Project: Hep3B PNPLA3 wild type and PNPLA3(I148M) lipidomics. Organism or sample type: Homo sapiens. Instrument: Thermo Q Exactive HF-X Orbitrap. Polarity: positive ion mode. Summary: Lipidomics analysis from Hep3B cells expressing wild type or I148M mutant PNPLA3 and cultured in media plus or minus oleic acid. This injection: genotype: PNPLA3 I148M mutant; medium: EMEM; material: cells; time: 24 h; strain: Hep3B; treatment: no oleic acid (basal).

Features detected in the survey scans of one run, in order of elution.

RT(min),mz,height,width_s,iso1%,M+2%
20.97,873.2947,3.0e6,4,-,-
20.97,899.6501,2.3e6,5,-,-
20.97,526.4308,1.6e6,18,-,-
20.97,216.2022,1.4e6,5,-,-
20.97,1589.4137,1.3e6,7,-,-
20.97,1537.3835,1.1e6,11,-,-
20.99,920.8248,8.2e6,5,64,24
20.99,1716.5172,4.3e6,4,96,52
20.99,865.7048,3.7e6,4,-,-
20.99,716.6328,3.5e6,10,51,-
20.99,1563.4005,2.6e6,7,114,-
20.99,967.8785,2.6e6,13,-,-
20.99,1855.6544,2.0e6,12,-,-
20.99,216.1961,1.7e6,6,-,-
20.99,848.7715,1.5e6,13,-,-
20.99,719.6488,1.4e6,12,-,-
20.99,1031.8817,1.3e6,6,-,-
20.99,512.4154,1.1e6,15,-,-
20.99,216.4471,1.1e6,4,-,-
20.99,540.4465,1.1e6,11,-,-
20.99,246.1009,7.2e5,7,-,-
21.00,885.7304,6.2e6,6,66,21
21.00,563.5025,6.2e6,6,39,-
21.00,1052.9181,1.2e6,7,-,-
21.00,584.4722,1.0e6,6,-,-
21.00,644.4927,7.6e5,5,-,-
21.02,724.6041,1.9e6,19,-,-
21.02,384.3255,1.2e6,16,-,-
21.02,747.6622,9.1e5,6,-,-
21.03,1659.5369,4.5e6,4,122,-
21.03,894.8095,4.2e6,4,74,-
21.03,537.4871,2.6e6,6,32,-
21.03,1011.8328,1.9e6,5,89,-
21.03,831.7295,1.6e6,4,-,-
21.03,630.6182,1.5e6,4,-,-
21.03,845.9305,1.4e6,4,-,-
21.03,680.4798,1.0e6,7,-,-
21.03,217.1043,8.5e5,8,-,-
21.05,683.6075,4.3e6,22,-,-
21.05,859.7151,3.8e6,4,53,-
21.05,1036.8885,2.4e6,4,65,-
21.05,725.6874,2.0e6,15,-,-
21.05,760.5831,1.7e6,12,-,-
21.05,1027.9120,1.3e6,4,-,-
21.05,707.6022,1.3e6,11,-,-
21.05,963.8353,9.9e5,4,-,-
21.05,971.9447,9.7e5,4,-,-
21.05,832.7214,9.6e5,4,-,-
21.05,947.8008,8.1e5,4,-,-
21.05,681.5816,8.1e5,6,-,-
21.06,1009.8883,5.7e6,8,-,-
21.06,723.6009,4.3e6,11,-,-
21.06,1001.7917,2.9e6,4,-,-
21.06,1051.9144,1.3e6,7,-,-
21.06,352.2450,9.3e5,9,-,-
21.06,537.5349,8.2e5,4,-,-
21.08,742.6488,7.5e6,4,63,-
21.08,959.8032,4.9e6,5,69,-
21.08,994.8772,4.2e6,6,82,-
21.08,729.6574,1.9e6,18,57,-
21.08,282.2788,1.2e6,4,-,-
21.08,976.7827,1.1e6,5,-,-
21.09,951.7766,5.0e6,5,79,41
21.09,639.5817,7.9e5,7,-,-
21.11,1867.6631,5.9e6,3,109,85
21.11,939.2050,3.1e6,5,-,-
21.11,922.6016,3.0e6,5,-,-
21.11,1893.6774,2.4e6,4,-,-
21.11,972.8918,2.0e6,5,96,-
21.11,482.4049,1.3e6,17,-,-
21.12,604.5380,7.3e6,7,-,-
21.12,1842.6518,5.3e6,4,-,-
21.12,1823.6045,5.0e6,4,57,-
21.12,214.3647,4.9e6,12,-,-
21.12,232.7074,1.8e6,4,-,-
21.14,946.8732,4.1e6,4,-,-
21.14,202.0682,2.9e6,4,-,-
21.14,202.1799,1.7e6,4,-,-
21.15,1797.5863,7.8e6,4,77,-
21.15,960.8559,7.2e6,5,73,29
21.15,945.8609,4.2e6,9,-,-
21.15,226.2035,3.7e6,6,-,-
21.15,226.2102,3.1e6,6,-,-
21.15,887.8077,3.0e6,5,-,-
21.15,226.4607,2.0e6,5,-,-
21.15,302.7928,1.8e6,9,-,-
21.17,896.9263,8.2e6,4,-,-
21.17,912.8427,8.0e6,4,-,-
21.17,897.9172,5.5e6,4,-,-
21.17,925.7622,5.3e6,6,73,-
21.17,913.8575,4.8e6,4,-,-
21.17,226.4544,2.2e6,5,-,-
21.18,1771.5692,5.2e6,5,-,-
21.18,549.4876,1.6e6,11,-,-
21.21,887.4984,5.2e6,4,-,-
21.21,872.2392,4.9e6,4,-,-
21.21,1744.5607,4.5e6,6,124,102
21.21,214.3601,4.2e6,10,-,-
21.21,899.7448,3.8e6,7,79,-
21.23,219.6997,4.3e6,5,-,-
21.23,1503.3907,4.2e6,7,41,-
21.23,219.7063,3.7e6,6,-,-
21.23,935.8483,3.6e6,9,-,-
21.23,219.9569,2.3e6,4,-,-
21.23,219.9507,2.1e6,4,-,-
21.23,1527.3975,1.8e6,9,116,-
21.24,640.6027,4.2e6,7,47,-
21.25,1719.5421,6.6e6,4,53,-
21.25,1475.3680,4.9e6,4,119,65
21.25,302.7890,1.6e6,9,-,-
21.25,213.4471,1.6e6,4,-,-
21.25,213.4527,1.5e6,6,-,-
21.27,1693.5242,5.1e6,3,-,-
21.27,860.1228,3.6e6,5,-,-
21.27,213.1960,2.7e6,4,-,-
21.27,1754.6195,2.4e6,4,81,-
21.27,861.1439,2.2e6,4,-,-
21.27,213.2022,2.0e6,4,-,-
21.27,846.5577,2.0e6,5,-,-
21.27,1780.6344,1.4e6,8,-,-
21.28,908.8249,8.0e6,4,60,-
21.28,1501.3840,7.8e6,7,108,-
21.28,873.7308,6.0e6,5,82,-
21.28,845.5680,3.9e6,5,-,-
21.28,1727.5965,2.1e6,5,111,72
21.30,1316.2064,6.8e6,5,50,-
21.30,1237.1545,6.1e6,5,85,56
21.30,850.7844,3.2e6,22,54,-
21.30,994.8789,3.1e6,9,83,-
21.30,584.4724,1.0e6,14,-,-
21.31,1859.7228,4.4e6,4,149,-
21.31,1194.1106,3.4e6,4,89,-
21.31,876.8013,3.0e6,16,79,-
21.31,1833.7031,2.9e6,4,113,70
21.31,1449.3526,2.9e6,4,106,-
21.31,935.8019,2.4e6,8,80,-
21.31,671.5729,2.4e6,4,-,-
21.31,257.2260,2.3e6,5,-,-
21.31,287.2730,2.2e6,4,-,-
21.31,215.1792,1.8e6,4,-,-
21.31,1885.7348,1.7e6,4,124,-
21.31,259.2417,1.6e6,4,-,-
21.31,203.1792,1.3e6,4,-,-
21.31,229.1948,1.2e6,4,-,-
21.31,219.2104,1.2e6,3,-,-
21.31,1529.4033,1.1e6,4,-,-
21.31,726.6904,1.1e6,15,-,-
21.31,233.2260,9.3e5,4,-,-
21.31,822.7546,8.5e5,19,-,-
21.31,903.8182,8.4e5,11,-,-
21.33,1289.1871,6.7e6,8,99,55
21.33,968.8638,4.6e6,6,82,-
21.33,614.5864,4.2e6,4,51,-
21.33,916.8320,2.0e6,5,81,-
21.33,1341.2184,2.0e6,8,-,-
21.33,824.7684,1.8e6,22,-,-
21.33,391.2838,1.4e6,13,-,-
21.33,367.3356,1.3e6,11,-,-
21.33,925.7614,1.1e6,5,-,-
21.33,723.5098,9.8e5,10,-,-
21.33,1865.6903,8.9e5,4,-,-
21.33,420.3183,8.2e5,14,-,-
21.34,1342.2224,2.7e6,6,54,-
21.34,383.3669,2.4e6,4,-,-
21.34,987.8325,2.4e6,6,71,-
21.34,697.5886,1.4e6,4,-,-
21.34,384.3702,1.2e6,6,-,-
21.34,1781.6358,1.1e6,5,-,-
21.34,1028.9153,1.0e6,11,-,-
21.34,452.3943,7.3e5,17,-,-
21.36,949.8181,3.3e6,5,73,31
21.36,645.5811,2.8e6,6,44,-
21.36,954.8483,1.5e6,6,88,-
21.36,1001.8999,1.0e6,8,-,-
21.36,965.7927,9.9e5,6,-,-
21.36,1303.2016,9.7e5,9,-,-
21.36,1805.6439,9.5e5,7,93,-
21.36,708.6086,6.4e5,10,-,-
21.37,890.8168,6.9e6,5,55,-
21.37,383.3304,3.1e6,5,-,-
21.37,1819.6637,3.1e6,4,87,58
21.37,1846.6806,1.5e6,4,78,-
21.37,919.7444,1.5e6,4,-,-
21.37,229.7078,7.8e5,4,-,-
21.37,229.9590,6.5e5,4,-,-
21.39,939.7773,4.4e6,5,67,30
21.39,974.8727,4.4e6,5,68,22
21.39,961.8176,2.6e6,9,77,-
21.39,617.5500,1.6e6,6,-,-
21.39,862.8209,1.5e6,4,79,-
21.39,732.5503,1.1e6,17,-,-
21.39,927.0450,1.0e6,5,-,-
21.39,977.7943,1.0e6,5,-,-
21.39,911.7478,9.9e5,4,-,-
21.39,1857.6770,9.4e5,6,90,-
21.39,701.6546,8.1e5,6,-,-
21.39,1420.2682,7.5e5,4,-,-
21.39,928.0627,6.4e5,4,-,-
21.40,619.5655,7.2e6,6,43,11
21.40,1793.6453,3.6e6,4,125,67
